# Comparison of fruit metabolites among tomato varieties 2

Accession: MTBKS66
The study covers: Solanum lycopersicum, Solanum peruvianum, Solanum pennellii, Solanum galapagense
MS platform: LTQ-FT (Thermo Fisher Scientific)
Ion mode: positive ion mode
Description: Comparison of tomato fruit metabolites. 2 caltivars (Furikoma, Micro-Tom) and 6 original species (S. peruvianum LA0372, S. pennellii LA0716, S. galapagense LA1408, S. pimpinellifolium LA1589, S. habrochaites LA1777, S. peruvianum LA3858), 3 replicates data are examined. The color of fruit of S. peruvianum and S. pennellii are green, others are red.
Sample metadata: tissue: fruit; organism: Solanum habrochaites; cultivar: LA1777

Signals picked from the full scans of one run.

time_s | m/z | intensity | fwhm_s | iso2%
2586 | 1139.663 | 5.1e4 | 118 | -
2586 | 1118.736 | 5.1e4 | 50 | -
2586 | 309.999 | 3.1e4 | 38 | -
2586 | 515.846 | 1.8e4 | 25 | -
2586 | 540.939 | 1.6e4 | 16 | -
2588 | 380.029 | 3.4e4 | 10 | -
2588 | 820.505 | 1.8e4 | 26 | -
2588 | 223.381 | 7.9e3 | 7 | -
2591 | 228.232 | 2.8e4 | 6 | -
2592 | 295.228 | 5.3e4 | 9 | -
2592 | 835.540 | 2.7e4 | 101 | -
2592 | 469.348 | 1.1e4 | 26 | -
2594 | 299.258 | 4.0e4 | 10 | -
2594 | 1123.641 | 1.1e4 | 26 | -
2594 | 541.618 | 1.0e4 | 9 | -
2595 | 269.259 | 4.0e4 | 6 | -
2595 | 266.233 | 2.4e4 | 30 | -
2595 | 522.358 | 1.9e4 | 16 | -
2595 | 338.343 | 1.7e4 | 27 | -
2598 | 228.233 | 7.5e4 | 11 | -
2601 | 228.233 | 7.8e4 | 7 | -
2601 | 685.484 | 1.2e4 | 20 | -
2602 | 308.001 | 2.4e4 | 26 | -
2602 | 810.385 | 1.0e4 | 28 | -
2606 | 239.212 | 1.2e4 | 14 | -
2606 | 820.502 | 9.9e3 | 16 | -
2608 | 1102.709 | 5.0e4 | 42 | -
2608 | 810.399 | 2.8e4 | 23 | -
2608 | 818.418 | 1.5e4 | 27 | -
2609 | 309.999 | 2.6e4 | 20 | -
2609 | 249.206 | 2.1e4 | 26 | -
2609 | 784.581 | 1.5e4 | 36 | -
2609 | 836.542 | 1.5e4 | 19 | -
2609 | 239.212 | 7.4e3 | 13 | -
2609 | 540.624 | 6.8e3 | 9 | -
2611 | 810.888 | 1.1e4 | 12 | -
2611 | 786.586 | 9.7e3 | 40 | -
2611 | 380.043 | 7.2e3 | 23 | -
2612 | 810.439 | 1.1e4 | 21 | -
2612 | 1120.747 | 7.6e3 | 10 | -
2614 | 695.470 | 1.3e4 | 30 | -
2614 | 782.542 | 9.9e3 | 10 | -
2615 | 716.572 | 2.4e4 | 55 | -
2617 | 1052.800 | 1.9e4 | 8 | -
2617 | 756.560 | 1.8e4 | 36 | -
2618 | 295.225 | 2.8e4 | 11 | -
2618 | 903.506 | 2.2e4 | 13 | -
2621 | 818.918 | 1.3e4 | 8 | -
2621 | 327.272 | 1.1e4 | 26 | -
2621 | 673.484 | 9.8e3 | 10 | -
2622 | 237.187 | 1.0e4 | 14 | -
2624 | 736.496 | 3.1e4 | 10 | -
2624 | 266.233 | 2.4e4 | 13 | -
2624 | 811.402 | 9.3e3 | 31 | -
2624 | 540.623 | 8.3e3 | 12 | -
2625 | 697.486 | 2.1e4 | 49 | -
2631 | 757.563 | 1.2e4 | 26 | -
2632 | 610.263 | 8.3e3 | 10 | -
2635 | 309.999 | 2.6e4 | 9 | -
2635 | 515.847 | 2.3e4 | 26 | -
2635 | 758.496 | 1.4e4 | 10 | -
2635 | 378.048 | 1.1e4 | 25 | -
2635 | 611.277 | 1.0e4 | 7 | -
2635 | 1123.640 | 9.2e3 | 10 | -
2637 | 759.605 | 2.6e4 | 33 | -
2637 | 770.576 | 2.6e4 | 27 | -
2637 | 609.241 | 1.4e4 | 26 | -
2637 | 782.541 | 1.3e4 | 20 | -
2638 | 1366.878 | 6.9e4 | 16 | 44
2638 | 378.020 | 1.1e4 | 25 | -
2640 | 796.537 | 5.5e4 | 13 | -
2640 | 547.458 | 4.7e4 | 15 | -
2640 | 1367.787 | 1.8e4 | 15 | -
2641 | 788.618 | 1.7e4 | 10 | -
2643 | 1070.864 | 6.0e4 | 15 | -
2643 | 744.559 | 3.6e4 | 26 | -
2643 | 811.927 | 3.5e4 | 35 | -
2644 | 759.593 | 7.0e4 | 30 | -
2644 | 309.999 | 4.5e4 | 14 | -
2644 | 308.002 | 2.8e4 | 23 | -
2644 | 276.196 | 2.7e4 | 9 | -
2644 | 697.486 | 2.0e4 | 50 | -
2644 | 540.605 | 1.9e4 | 19 | -
2644 | 1101.659 | 1.2e4 | 13 | -
2644 | 376.023 | 1.1e4 | 27 | -
2645 | 736.499 | 6.7e4 | 52 | -
2645 | 469.357 | 6.7e4 | 36 | -
2645 | 1101.710 | 6.1e4 | 42 | -
2645 | 380.029 | 4.6e4 | 54 | -
2645 | 1118.734 | 4.1e4 | 259 | -
2645 | 381.037 | 3.2e4 | 140 | -
2645 | 516.346 | 2.7e4 | 19 | -
2645 | 469.348 | 1.3e4 | 33 | -
2645 | 758.495 | 1.0e4 | 12 | -
2645 | 761.599 | 9.8e3 | 56 | -
2648 | 836.542 | 1.1e4 | 27 | -
2651 | 382.031 | 2.1e4 | 43 | -
2651 | 760.550 | 1.2e4 | 16 | -
2651 | 810.884 | 1.1e4 | 14 | -
2653 | 695.469 | 1.2e4 | 17 | -
